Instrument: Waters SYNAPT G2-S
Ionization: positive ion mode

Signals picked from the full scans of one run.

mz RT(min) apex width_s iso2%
161.107 10.52 4.2e2 53 -
661.460 10.58 1.3e3 25 -
842.669 10.58 5.8e2 101 -
617.433 10.58 5.2e2 21 -
455.309 10.58 4.9e2 17 -
505.164 10.58 4.0e2 89 -
120.081 10.58 3.6e2 28 -
145.985 10.58 2.9e2 162 -
497.176 10.58 2.6e2 32 -
195.124 10.58 2.5e2 25 -
274.096 10.58 2.2e2 23 -
215.087 10.58 2.1e2 17 -
461.139 10.66 3.5e2 129 -
114.066 10.66 2.9e2 73 -
305.100 10.66 2.1e2 20 -
640.438 10.72 2.0e3 17 -
261.129 10.72 8.3e2 122 -
318.125 10.72 4.0e2 44 -
163.123 10.72 4.0e2 101 -
121.040 10.72 3.4e2 43 -
174.088 10.72 3.1e2 60 -
113.071 10.72 3.0e2 109 -
114.893 10.72 2.5e2 36 -
192.124 10.72 2.0e2 48 -
182.190 10.72 1.7e2 28 -
485.300 10.80 1.5e3 16 -
469.324 10.80 1.3e3 12 -
398.240 10.80 4.5e2 48 -
232.896 10.80 3.2e2 40 -
385.291 10.80 2.6e2 45 -
790.633 10.80 1.7e2 23 -
377.119 10.85 1.3e3 214 -
816.588 10.85 1.1e3 15 -
116.107 10.85 4.1e2 101 -
175.131 10.85 4.0e2 100 -
153.102 10.85 3.6e2 28 -
791.565 10.85 3.3e2 32 -
530.845 10.85 3.2e2 36 -
745.534 10.85 2.2e2 41 -
150.090 10.85 2.1e2 28 -
639.261 10.85 2.0e2 28 -
229.067 10.91 3.9e2 88 -
162.127 10.91 3.5e2 166 -
234.962 10.91 3.5e2 153 -
840.634 10.91 3.2e2 20 -
206.981 10.91 3.1e2 28 -
297.238 10.91 3.0e2 61 -
248.867 10.91 3.0e2 36 -
141.102 10.91 2.8e2 20 -
789.642 10.91 2.2e2 36 -
783.566 10.99 1.2e3 13 -
257.135 10.99 5.8e2 105 -
216.837 10.99 4.0e2 40 -
318.121 10.99 3.8e2 40 -
127.087 10.99 2.8e2 65 -
401.140 10.99 2.6e2 40 -
383.317 10.99 2.0e2 56 -
360.355 10.99 1.8e2 25 -
653.283 10.99 1.6e2 23 -
537.353 11.05 2.4e3 16 -
148.087 11.05 1.1e3 167 -
465.168 11.05 6.5e2 40 -
802.641 11.05 6.4e2 33 -
152.118 11.05 6.2e2 45 -
166.085 11.05 5.8e2 25 -
803.651 11.05 5.7e2 43 -
778.569 11.05 5.5e2 23 -
362.923 11.05 4.6e2 109 -
165.102 11.05 4.2e2 96 -
829.677 11.05 3.8e2 60 -
123.099 11.05 3.0e2 25 -
829.534 11.05 2.5e2 40 -
630.779 11.05 2.4e2 40 -
217.141 11.05 2.3e2 56 -
208.142 11.05 2.1e2 28 -
126.111 11.05 2.0e2 48 -
147.092 11.13 5.1e2 28 -
415.152 11.13 2.9e2 32 -
166.951 11.13 2.0e2 28 -
149.107 11.19 6.3e2 85 -
191.131 11.19 5.5e2 33 -
426.821 11.19 3.3e2 36 -
271.189 11.19 3.2e2 68 -
402.355 11.19 3.2e2 45 -
817.644 11.19 2.6e2 32 -
167.079 11.19 2.5e2 73 -
244.923 11.19 2.3e2 48 -
363.152 11.27 2.7e3 48 -
838.568 11.27 1.0e3 28 -
816.594 11.27 8.9e2 15 -
106.951 11.27 7.3e2 97 -
381.108 11.27 4.3e2 154 -
380.128 11.27 3.5e2 43 -
172.111 11.27 3.1e2 144 -
124.075 11.27 3.0e2 45 -
430.385 11.27 2.9e2 28 -
350.265 11.27 2.8e2 45 -
811.619 11.27 2.3e2 40 -
610.178 11.27 2.2e2 45 -
785.665 11.32 5.4e2 80 -
789.621 11.32 5.0e2 45 -
251.127 11.32 3.9e2 65 -
808.735 11.32 3.7e2 56 -
179.128 11.32 3.1e2 89 -
733.524 11.32 2.5e2 61 -
327.377 11.32 2.0e2 28 -
771.464 11.38 1.2e3 12 -
395.099 11.38 6.5e2 60 -
136.087 11.38 5.3e2 36 -
378.120 11.38 3.2e2 28 -
412.843 11.38 2.3e2 56 -
245.115 11.38 2.1e2 32 -
341.170 11.46 2.0e3 36 -
379.126 11.46 1.6e3 52 -
785.655 11.46 9.6e2 36 -
755.491 11.46 9.3e2 20 -
364.156 11.46 5.4e2 40 -
150.127 11.46 5.1e2 129 -
816.660 11.46 3.4e2 76 -
123.092 11.52 1.9e3 218 -
841.657 11.52 1.4e3 45 -
719.517 11.52 8.0e2 28 -
825.687 11.52 4.4e2 20 -
153.113 11.52 3.4e2 116 -
104.959 11.52 2.8e2 40 -
804.627 11.52 2.8e2 28 -
786.650 11.52 2.8e2 28 -
366.237 11.52 2.7e2 56 -
758.561 11.60 1.2e3 20 -
162.104 11.60 5.8e2 36 -
161.109 11.60 3.0e2 32 -
761.600 11.60 2.9e2 16 -
790.640 11.60 2.7e2 60 -
192.113 11.60 2.7e2 56 -
393.296 11.60 2.2e2 28 -
313.234 11.60 1.9e2 56 -
796.521 11.66 5.9e2 23 -
773.598 11.66 5.3e2 72 -
414.268 11.66 3.7e2 52 -
318.125 11.66 3.4e2 43 -
251.044 11.66 2.8e2 45 -
274.168 11.66 1.8e2 73 -
136.112 11.74 1.0e3 198 -
806.550 11.74 6.1e2 23 -
402.355 11.74 4.8e2 16 -
845.687 11.74 4.4e2 28 -
342.171 11.74 3.3e2 20 -
844.692 11.74 3.2e2 32 -
430.241 11.74 3.1e2 60 -
697.311 11.74 2.9e2 68 -
550.623 11.74 2.8e2 68 -
312.909 11.74 2.2e2 53 -
533.216 11.74 1.8e2 32 -
775.615 11.79 1.9e3 28 25
378.897 11.79 1.0e3 88 -
461.195 11.79 5.7e2 28 -
759.642 11.79 5.0e2 20 -
758.568 11.79 4.8e2 48 -
840.643 11.79 4.4e2 52 -
400.216 11.79 4.1e2 52 -
187.095 11.79 4.0e2 89 -
551.164 11.79 2.8e2 35 -
774.536 11.79 2.7e2 36 -
123.055 11.79 2.4e2 36 -
129.146 11.79 1.9e2 32 -
823.543 11.79 1.9e2 15 -
252.969 11.79 1.6e2 32 -
843.676 11.85 1.1e3 45 -
421.144 11.85 9.0e2 101 -
109.076 11.85 7.8e2 118 -
776.613 11.85 7.5e2 28 -
445.222 11.85 6.3e2 48 -
768.588 11.85 4.9e2 20 -
194.128 11.85 3.7e2 60 -
218.107 11.85 3.1e2 109 -
231.135 11.85 2.9e2 52 -
761.588 11.85 2.1e2 28 -
204.123 11.85 1.9e2 15 -
184.112 11.85 1.8e2 20 -
445.217 11.93 9.6e2 23 -
333.150 11.93 4.0e2 129 -
619.151 11.93 3.8e2 20 -
271.148 11.93 3.7e2 33 -
305.151 11.93 3.4e2 61 -
813.683 11.93 3.4e2 48 -
243.118 11.93 3.3e2 43 -
138.092 11.93 2.9e2 25 -
846.697 11.93 2.7e2 25 -
609.256 11.93 2.3e2 36 -
468.206 11.99 8.5e2 28 -
354.283 11.99 7.0e2 104 -
326.885 11.99 6.7e2 35 -
215.088 11.99 3.1e2 81 -
774.547 11.99 2.9e2 36 -
832.679 11.99 2.1e2 33 -
158.189 11.99 2.1e2 21 -
815.639 12.07 1.0e3 16 -
598.833 12.07 3.3e2 113 -
165.138 12.07 2.5e2 35 -
802.651 12.07 2.0e2 28 -
171.097 12.13 5.6e2 40 -
308.205 12.13 4.3e2 85 -
161.106 12.13 4.2e2 101 -
166.950 12.13 3.2e2 60 -
141.102 12.13 2.7e2 28 -
812.684 12.13 2.4e2 52 -
258.278 12.13 2.3e2 25 -
215.091 12.13 2.0e2 25 -
329.228 12.13 1.9e2 25 -
139.122 12.20 5.6e2 76 -
152.081 12.20 4.1e2 124 -
203.129 12.20 3.2e2 28 -
429.315 12.20 2.9e2 61 -
384.840 12.20 2.5e2 28 -
800.615 12.20 2.3e2 52 -
787.623 12.26 5.4e2 45 -
130.065 12.26 4.7e2 65 -
114.091 12.26 1.8e2 35 -
787.614 12.32 1.3e3 36 -
811.672 12.32 7.0e2 68 -
820.617 12.32 6.8e2 32 -
179.117 12.32 4.6e2 53 -
830.650 12.32 3.8e2 60 -
842.681 12.32 3.8e2 40 -
192.112 12.32 2.7e2 35 -
192.124 12.32 2.7e2 48 -
114.066 12.32 2.6e2 48 -
349.122 12.32 2.6e2 45 -
228.123 12.32 2.1e2 41 -
829.657 12.40 1.9e3 81 15
356.191 12.40 5.4e2 45 -
803.620 12.40 3.8e2 93 -
428.372 12.40 3.0e2 63 -
199.125 12.40 2.9e2 36 -
124.075 12.40 2.7e2 48 -
771.644 12.40 2.2e2 61 -
158.096 12.46 9.5e2 218 -
164.118 12.46 5.8e2 221 -
166.108 12.46 5.4e2 73 -
104.071 12.46 4.9e2 121 -
164.107 12.46 3.9e2 72 -
396.872 12.46 2.4e2 32 -
296.933 12.46 2.1e2 40 -
785.659 12.54 9.1e2 28 -
816.647 12.54 5.7e2 88 -
773.606 12.54 4.1e2 25 -
271.187 12.54 4.0e2 53 -
421.316 12.54 3.9e2 169 -
790.621 12.54 3.8e2 28 -
250.866 12.54 3.5e2 52 -
366.241 12.54 3.0e2 61 -
126.079 12.54 3.0e2 25 -
327.379 12.54 2.5e2 36 -
769.321 12.54 2.4e2 40 -
187.125 12.60 8.4e2 153 -
689.469 12.60 7.3e2 20 -
201.072 12.60 5.0e2 65 -
304.298 12.60 4.2e2 73 -
355.284 12.60 3.8e2 78 -
549.194 12.60 3.6e2 88 -
355.130 12.60 3.4e2 28 -
808.730 12.60 3.3e2 43 -
341.266 12.60 2.8e2 56 -
297.238 12.60 2.6e2 28 -
213.141 12.60 2.4e2 15 -
814.689 12.60 2.4e2 40 -
377.168 12.67 1.2e3 41 -
355.186 12.67 1.2e3 28 -
387.134 12.67 1.1e3 65 -
393.142 12.67 1.1e3 40 -
803.649 12.67 1.1e3 23 -
780.702 12.67 5.2e2 20 -
139.098 12.67 4.7e2 161 -
230.247 12.67 4.3e2 53 -
243.122 12.67 4.1e2 33 -
216.125 12.67 3.4e2 89 -
363.103 12.67 3.3e2 69 -
846.696 12.67 3.1e2 28 -
759.585 12.67 3.0e2 32 -
786.592 12.67 2.3e2 36 -
338.282 12.67 1.8e2 33 -
179.063 12.73 1.1e3 247 -
138.102 12.73 1.1e3 206 -
403.109 12.73 8.5e2 23 -
289.066 12.73 6.9e2 105 -
257.136 12.73 5.4e2 53 -
315.175 12.73 5.2e2 100 -
103.075 12.73 4.7e2 40 -
155.154 12.73 4.5e2 210 -
112.896 12.73 4.5e2 96 -
400.215 12.73 4.0e2 61 -
193.134 12.73 3.5e2 16 -
509.195 12.73 2.8e2 92 -
371.102 12.73 2.7e2 33 -
165.139 12.73 2.6e2 28 -
845.694 12.73 2.4e2 25 -
380.894 12.73 2.4e2 32 -
465.171 12.79 5.7e2 56 -
417.112 12.79 4.6e2 40 -
381.108 12.79 4.2e2 40 -
181.115 12.79 3.5e2 32 -
138.055 12.79 3.3e2 41 -
171.119 12.79 3.1e2 73 -
430.151 12.79 3.1e2 36 -
675.334 12.79 2.8e2 109 -
229.065 12.79 2.5e2 33 -
836.749 12.79 1.9e2 23 -
125.107 12.87 1.9e3 226 -
789.636 12.87 1.0e3 57 -
245.099 12.87 7.1e2 65 -
388.391 12.87 4.4e2 81 -
292.069 12.87 4.0e2 45 -
385.290 12.87 3.9e2 76 -
175.034 12.87 3.5e2 89 -
339.157 12.87 3.3e2 56 -
206.980 12.87 2.7e2 60 -
444.241 12.87 1.9e2 33 -
111.092 12.93 8.5e2 233 -
677.469 12.93 7.0e2 32 -
409.115 12.93 5.4e2 56 -
175.133 12.93 5.2e2 100 -
230.144 12.93 4.8e2 20 -
356.187 12.93 4.5e2 65 -
799.675 12.93 4.4e2 52 -
204.124 12.93 4.1e2 40 -
593.216 12.93 3.9e2 104 -
159.100 12.93 2.4e2 41 -
150.090 12.93 2.0e2 25 -
813.631 13.01 1.3e3 37 -
273.166 13.01 1.3e3 226 -
326.378 13.01 6.4e2 40 -
174.102 13.01 4.9e2 45 -
703.490 13.01 3.7e2 40 -
188.118 13.01 3.7e2 76 -
797.655 13.01 3.6e2 25 -
305.155 13.01 3.2e2 48 -
159.091 13.01 2.2e2 36 -
789.627 13.06 1.8e3 49 -
333.092 13.06 1.4e3 226 -
402.354 13.06 4.6e2 40 -
637.241 13.06 3.7e2 105 -
461.141 13.06 3.5e2 16 -
175.097 13.06 3.4e2 109 -
138.091 13.06 3.3e2 36 -
424.278 13.06 2.3e2 20 -
631.468 13.14 1.8e3 20 -
137.107 13.14 1.1e3 149 -
190.132 13.14 5.0e2 63 -
505.165 13.14 4.4e2 40 -
166.108 13.14 4.3e2 23 -
147.091 13.14 3.3e2 65 -
180.113 13.14 3.3e2 81 -
154.097 13.14 2.9e2 40 -
337.232 13.14 2.9e2 32 -
146.154 13.20 2.5e3 17 -
100.112 13.20 2.4e3 20 -
290.073 13.20 2.2e3 17 -
165.113 13.20 2.2e3 24 -
201.232 13.20 1.8e3 17 -
148.087 13.20 1.6e3 24 -
164.128 13.20 1.3e3 17 -
292.072 13.20 1.1e3 24 -
177.113 13.20 9.1e2 20 -
766.745 13.20 9.1e2 28 -
365.132 13.20 6.2e2 77 -
107.060 13.20 5.9e2 33 -
398.238 13.20 4.6e2 17 -
178.097 13.20 3.3e2 128 -
311.255 13.20 3.1e2 40 -
118.123 13.20 2.8e2 32 -
125.082 13.26 2.2e3 238 -
122.096 13.26 2.1e3 226 -
190.911 13.26 1.9e3 20 -
194.117 13.26 1.8e3 15 -
698.769 13.26 1.7e3 12 -
494.805 13.26 1.7e3 15 -
782.729 13.26 1.3e3 20 -
124.923 13.26 1.2e3 24 -
480.831 13.26 1.1e3 15 -
150.103 13.26 1.1e3 53 -
110.071 13.26 1.1e3 40 -
562.793 13.26 1.0e3 20 -
236.168 13.26 9.6e2 24 -
714.740 13.26 8.0e2 20 -
178.122 13.26 7.1e2 17 -
290.846 13.26 6.9e2 12 -
405.172 13.26 6.7e2 45 -
248.870 13.26 6.3e2 20 -
139.087 13.26 5.8e2 45 -
632.776 13.26 5.4e2 17 -
688.738 13.26 5.0e2 33 -
333.151 13.26 4.3e2 53 -
135.092 13.26 4.2e2 198 -
193.131 13.26 4.0e2 25 -
773.656 13.26 3.8e2 45 -
331.209 13.26 3.8e2 65 -
113.071 13.26 3.3e2 68 -
682.793 13.34 2.7e3 12 -
834.739 13.34 2.6e3 21 -
614.805 13.34 2.6e3 15 -
